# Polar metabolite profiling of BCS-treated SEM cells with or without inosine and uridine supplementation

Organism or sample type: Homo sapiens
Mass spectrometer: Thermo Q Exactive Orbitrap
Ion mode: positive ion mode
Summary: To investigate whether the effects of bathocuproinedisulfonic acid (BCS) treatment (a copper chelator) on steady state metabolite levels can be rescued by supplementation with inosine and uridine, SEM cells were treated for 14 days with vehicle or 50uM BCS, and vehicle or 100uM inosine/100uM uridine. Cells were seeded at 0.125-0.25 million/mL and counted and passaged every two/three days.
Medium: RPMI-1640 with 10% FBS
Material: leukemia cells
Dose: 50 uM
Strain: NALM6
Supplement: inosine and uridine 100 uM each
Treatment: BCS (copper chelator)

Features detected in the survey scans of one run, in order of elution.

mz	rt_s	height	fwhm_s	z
184.049	573	4.0e5	21	-
248.087	573	2.9e5	20	-
335.096	573	2.0e5	32	-
147.092	573	1.5e5	119	-
142.123	573	1.1e5	37	-
170.081	573	9.1e4	10	-
283.018	574	3.6e5	19	-
155.010	574	1.0e5	9	-
145.049	575	1.5e5	13	-
391.086	575	1.3e5	57	-
478.082	577	3.7e5	29	-
357.055	577	1.6e5	13	-
96.044	577	8.5e4	8	-
168.029	577	7.0e4	10	-
492.008	578	9.7e4	19	-
774.598	578	8.6e4	16	-
246.060	579	2.8e5	36	-
358.367	579	9.0e4	9	-
351.075	579	8.8e4	13	-
277.102	580	7.6e5	6	-
239.066	580	7.1e5	5	-
312.092	580	2.6e5	37	-
279.090	580	2.0e5	41	-
247.093	580	1.8e5	19	-
164.103	580	1.2e5	8	-
784.582	580	7.1e4	12	-
667.121	581	3.9e5	15	1
408.113	581	1.5e5	44	-
302.243	581	1.3e5	30	-
128.143	581	1.1e5	160	-
518.256	581	8.9e4	8	-
844.433	581	7.2e4	13	-
598.000	582	2.5e5	31	-
184.140	582	1.9e5	29	-
445.382	582	1.4e5	262	-
280.066	582	1.4e5	22	-
506.257	582	9.7e4	7	-
116.034	582	8.5e4	6	-
314.146	582	8.2e4	7	-
157.170	582	6.5e4	8	-
